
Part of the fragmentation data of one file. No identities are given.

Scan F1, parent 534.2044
{165.080, 100}
{103.054, 12}
{118.066, 4}
{318.169, 4}

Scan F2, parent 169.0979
{137.046, 100}
{165.565, 46}

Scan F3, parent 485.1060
{292.066, 100}
{312.580, 24}

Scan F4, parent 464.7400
{267.156, 100}
{223.109, 83}
{286.177, 47}
{421.718, 15}
{120.082, 12}
{398.225, 9}

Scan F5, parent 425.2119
{321.690, 100}
{413.229, 97}
{276.654, 62}

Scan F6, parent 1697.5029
{1136.329, 100}
{1333.324, 72}

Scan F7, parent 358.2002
{325.155, 100}
{261.655, 6}
{257.668, 6}
{224.632, 2}

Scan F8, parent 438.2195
{362.881, 100}
{252.159, 34}

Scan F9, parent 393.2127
{276.112, 100}
{178.550, 13}

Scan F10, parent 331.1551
{175.120, 100}
{168.089, 37}

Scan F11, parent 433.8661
{365.877, 100}

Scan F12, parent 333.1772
{233.150, 100}

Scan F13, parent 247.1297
{205.119, 100}

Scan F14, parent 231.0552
{169.084, 100}
{134.055, 36}
{113.541, 26}
{118.042, 12}

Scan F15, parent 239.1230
{166.076, 100}
{97.528, 20}
{153.110, 18}

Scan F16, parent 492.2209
{302.149, 100}

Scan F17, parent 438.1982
{132.102, 100}
{86.097, 18}

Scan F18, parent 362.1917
{166.122, 100}
{120.111, 98}
{149.060, 86}
{91.054, 46}
{95.050, 31}
{107.050, 23}
{117.058, 4}
{148.076, 2}

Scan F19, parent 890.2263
{506.121, 100}

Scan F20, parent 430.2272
{301.672, 100}
{294.153, 53}
{255.805, 2}

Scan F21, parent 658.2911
{208.601, 100}

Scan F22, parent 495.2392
{382.195, 100}
{298.099, 58}
{329.692, 7}
{320.177, 4}

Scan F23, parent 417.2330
{410.199, 100}
{404.135, 28}
{201.147, 3}
{175.064, 3}

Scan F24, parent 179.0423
{158.528, 100}

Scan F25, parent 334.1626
{269.161, 100}
{219.135, 56}

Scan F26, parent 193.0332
{129.518, 100}

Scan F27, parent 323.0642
{271.141, 100}
{212.538, 55}

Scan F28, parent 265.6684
{165.080, 100}

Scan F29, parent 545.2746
{279.138, 100}
{330.189, 31}
{269.149, 22}
{302.668, 2}

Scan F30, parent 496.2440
{419.203, 100}
{333.184, 30}
{488.257, 29}
{189.124, 28}
{316.680, 15}
{312.692, 3}

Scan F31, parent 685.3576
{380.199, 100}
{530.268, 79}
{587.293, 27}
{577.283, 22}

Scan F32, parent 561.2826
{545.276, 100}
{187.145, 79}
{435.737, 6}
{321.695, 5}

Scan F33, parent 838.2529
{827.761, 100}

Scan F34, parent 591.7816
{329.180, 100}

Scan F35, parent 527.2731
{285.140, 100}
{365.193, 84}
{506.253, 13}
{399.225, 13}

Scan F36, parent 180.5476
{160.034, 100}
{152.071, 45}

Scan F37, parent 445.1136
{401.087, 100}
{419.098, 9}

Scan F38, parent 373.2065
{276.170, 100}
{355.710, 37}
{359.208, 31}
{266.159, 20}
{225.157, 18}
{180.137, 6}
{323.966, 6}

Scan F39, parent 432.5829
{395.895, 100}
{259.165, 24}

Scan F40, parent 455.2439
{253.119, 100}
{372.208, 42}
{314.199, 21}

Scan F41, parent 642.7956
{478.743, 100}

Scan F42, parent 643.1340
{565.118, 100}
{299.066, 43}

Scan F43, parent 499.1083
{152.063, 100}

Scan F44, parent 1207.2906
{763.186, 100}
{743.172, 10}

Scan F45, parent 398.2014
{238.642, 100}
{232.137, 53}

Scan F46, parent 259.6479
{208.652, 100}
{251.163, 64}

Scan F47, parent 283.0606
{230.047, 100}
{226.525, 4}

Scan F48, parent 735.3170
{724.326, 100}
{495.870, 28}

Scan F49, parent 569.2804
{299.104, 100}
{293.173, 78}

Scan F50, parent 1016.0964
{1003.449, 100}

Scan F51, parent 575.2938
{332.182, 100}
{506.284, 75}
{374.213, 55}
{230.158, 51}
{303.671, 3}

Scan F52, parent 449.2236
{353.188, 100}
{425.724, 42}
{327.862, 27}
{279.676, 25}

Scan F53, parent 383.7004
{379.712, 100}

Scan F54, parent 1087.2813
{643.176, 100}

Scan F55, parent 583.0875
{239.052, 100}
{209.533, 33}

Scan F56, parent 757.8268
{746.837, 100}

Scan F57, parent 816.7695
{750.782, 100}

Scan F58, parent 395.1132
{303.587, 100}

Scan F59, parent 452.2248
{334.187, 100}
{257.165, 42}
{448.222, 29}
{328.688, 16}
{339.181, 14}
{225.146, 6}

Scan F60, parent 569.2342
{304.598, 100}

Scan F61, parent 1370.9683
{1266.431, 100}

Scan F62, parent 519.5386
{510.214, 100}

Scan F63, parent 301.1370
{288.203, 100}

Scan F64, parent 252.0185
{224.092, 100}

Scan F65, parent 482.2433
{465.231, 100}
{286.177, 78}
{352.174, 53}
{361.695, 2}

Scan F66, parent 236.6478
{227.643, 100}

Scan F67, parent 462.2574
{371.222, 100}
{431.223, 53}
{385.208, 50}
{223.109, 32}
{308.680, 24}

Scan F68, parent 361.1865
{351.185, 100}
{219.616, 6}

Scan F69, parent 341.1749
{216.055, 100}

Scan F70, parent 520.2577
{486.258, 100}
{336.193, 37}
{331.191, 20}
{312.167, 18}

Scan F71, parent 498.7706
{243.149, 100}
{349.710, 40}

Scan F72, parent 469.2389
{263.143, 100}
{400.223, 17}
{227.082, 8}
{462.732, 6}

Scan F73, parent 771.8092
{751.829, 100}
{514.877, 28}
{744.839, 6}
{520.202, 6}
{755.835, 3}

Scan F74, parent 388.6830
{272.778, 100}

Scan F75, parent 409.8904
{360.211, 100}
{326.187, 16}
{193.132, 15}
{143.119, 2}

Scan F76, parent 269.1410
{244.658, 100}
{191.627, 98}

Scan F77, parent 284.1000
{129.595, 100}
{121.065, 26}
{107.600, 2}

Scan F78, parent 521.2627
{204.137, 100}

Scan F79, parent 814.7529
{550.168, 100}
{805.776, 19}

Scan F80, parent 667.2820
{636.295, 100}
{664.274, 93}

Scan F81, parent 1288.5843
{647.287, 100}

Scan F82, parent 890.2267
{506.122, 100}
{484.108, 13}

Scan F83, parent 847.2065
{785.171, 100}
{829.196, 67}
{441.581, 45}

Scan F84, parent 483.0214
{282.636, 100}
{112.051, 13}

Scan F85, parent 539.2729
{300.179, 100}
{346.195, 100}
{504.254, 27}
{240.635, 10}
{278.658, 6}

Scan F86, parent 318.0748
{220.045, 100}
{199.531, 34}

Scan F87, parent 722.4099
{609.568, 100}

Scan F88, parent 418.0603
{199.076, 100}
{181.064, 26}
{407.065, 16}

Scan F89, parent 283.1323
{242.141, 100}
{182.082, 28}

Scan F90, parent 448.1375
{285.077, 100}
{431.134, 75}
{387.108, 17}
{264.561, 14}

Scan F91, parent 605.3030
{346.223, 100}
{369.204, 46}
{187.145, 31}
{293.117, 22}
{542.753, 7}
